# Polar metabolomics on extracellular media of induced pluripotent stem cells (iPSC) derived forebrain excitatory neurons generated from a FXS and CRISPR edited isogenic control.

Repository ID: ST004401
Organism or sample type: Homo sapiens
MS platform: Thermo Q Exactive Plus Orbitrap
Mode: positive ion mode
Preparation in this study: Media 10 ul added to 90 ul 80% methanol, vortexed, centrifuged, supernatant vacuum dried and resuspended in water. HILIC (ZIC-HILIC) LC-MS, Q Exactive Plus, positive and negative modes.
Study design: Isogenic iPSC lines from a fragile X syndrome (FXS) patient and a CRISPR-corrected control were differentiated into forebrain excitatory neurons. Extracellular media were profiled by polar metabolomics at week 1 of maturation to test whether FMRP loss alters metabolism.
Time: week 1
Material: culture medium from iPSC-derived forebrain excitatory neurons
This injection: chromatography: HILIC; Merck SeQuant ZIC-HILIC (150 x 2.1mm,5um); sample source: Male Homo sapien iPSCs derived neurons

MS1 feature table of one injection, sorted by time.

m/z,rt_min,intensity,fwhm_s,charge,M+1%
121.065,2.02,1.1e5,6,-,-
195.138,2.04,1.4e5,6,-,-
104.475,2.06,3.4e5,7,-,-
206.090,2.06,2.9e5,11,-,-
469.809,2.06,2.5e5,7,-,-
135.053,2.06,1.5e5,14,-,-
206.120,2.06,1.3e5,11,-,-
470.473,2.09,3.6e5,14,-,-
160.062,2.09,3.4e5,11,-,-
109.051,2.09,2.4e5,10,-,-
149.000,2.09,2.3e5,8,-,-
117.785,2.09,2.1e5,11,-,-
71.050,2.09,1.9e5,17,-,-
213.016,2.09,1.5e5,8,-,-
74.605,2.09,1.0e5,13,-,-
71.049,2.11,4.5e5,13,-,-
104.362,2.11,3.5e5,8,-,-
97.026,2.11,3.3e5,10,-,-
469.821,2.11,3.0e5,11,-,-
195.005,2.11,3.0e5,13,-,-
137.046,2.11,2.5e5,10,-,-
963.266,2.11,1.4e5,20,-,-
109.101,2.11,1.3e5,29,-,-
984.245,2.13,1.3e5,23,-,-
332.279,2.16,2.0e5,10,-,-
223.154,2.16,1.3e5,10,-,-
456.129,2.18,2.9e5,9,-,-
514.109,2.18,2.6e5,6,-,-
115.076,2.18,2.1e5,11,-,-
121.101,2.18,1.5e5,24,-,-
962.264,2.20,4.0e5,21,-,-
97.065,2.20,1.9e5,26,-,-
119.085,2.20,9.8e4,10,-,-
141.091,2.20,9.0e4,14,-,-
104.037,2.20,7.3e4,9,-,-
681.231,2.23,2.8e5,23,-,-
258.243,2.23,2.2e5,11,-,-
95.086,2.23,1.3e5,11,-,-
334.295,2.23,1.3e5,7,-,-
169.086,2.23,1.1e5,11,-,-
200.165,2.23,9.6e4,32,-,-
336.202,2.23,9.5e4,10,-,-
288.253,2.25,3.4e5,11,1,22
383.218,2.25,1.7e5,11,-,-
111.081,2.25,1.5e5,10,-,-
185.201,2.25,9.1e4,24,-,-
241.986,2.25,8.1e4,13,-,-
133.101,2.25,6.6e4,44,-,-
179.107,2.25,5.5e4,14,-,-
236.128,2.27,4.2e5,7,1,16
120.081,2.27,3.4e5,9,-,-
166.086,2.27,2.6e5,10,-,-
230.248,2.27,2.3e5,11,-,-
244.059,2.27,2.2e5,53,-,-
206.112,2.27,2.0e5,9,-,-
255.159,2.27,7.7e4,7,-,-
208.104,2.27,6.7e4,9,-,-
353.048,2.27,5.9e4,7,-,-
257.149,2.27,5.3e4,17,-,-
227.128,2.27,5.1e4,7,-,-
442.112,2.30,2.7e5,9,1,25
983.243,2.30,2.2e5,21,-,-
241.154,2.30,1.5e5,162,-,-
272.258,2.30,1.3e5,13,-,-
113.060,2.30,1.2e5,59,-,-
432.281,2.30,1.2e5,9,-,-
703.213,2.30,1.1e5,11,-,-
211.180,2.30,1.1e5,24,-,-
316.265,2.30,8.0e4,7,-,-
107.086,2.30,5.5e4,9,-,-
181.122,2.30,5.1e4,7,-,-
226.180,2.32,3.7e5,9,-,-
304.248,2.32,3.0e5,9,-,-
244.191,2.32,1.7e5,7,-,-
140.082,2.32,1.6e5,10,-,-
262.238,2.32,9.9e4,9,-,-
150.091,2.32,8.5e4,9,-,-
144.927,2.32,6.2e4,16,-,-
132.056,2.32,4.5e4,7,-,-
778.284,2.35,3.2e5,7,1,33
240.232,2.35,1.1e5,9,-,-
202.144,2.35,1.1e5,10,-,-
279.170,2.35,9.5e4,10,-,-
156.138,2.35,8.3e4,16,-,-
322.259,2.35,7.9e4,7,-,-
239.106,2.37,4.6e5,7,-,-
869.237,2.37,3.0e5,7,-,-
388.254,2.37,2.2e5,9,-,-
354.205,2.37,1.6e5,6,-,-
165.031,2.37,1.0e5,9,-,-
96.064,2.37,4.0e4,9,-,-
174.149,2.39,3.0e5,7,-,-
799.195,2.39,2.7e5,6,-,-
222.098,2.39,2.4e5,82,-,-
344.228,2.39,2.2e5,9,-,-
567.163,2.39,2.1e5,9,-,-
154.053,2.39,1.9e5,19,-,-
152.071,2.39,1.8e5,13,-,-
891.219,2.39,1.7e5,9,-,-
347.103,2.39,1.5e5,7,-,-
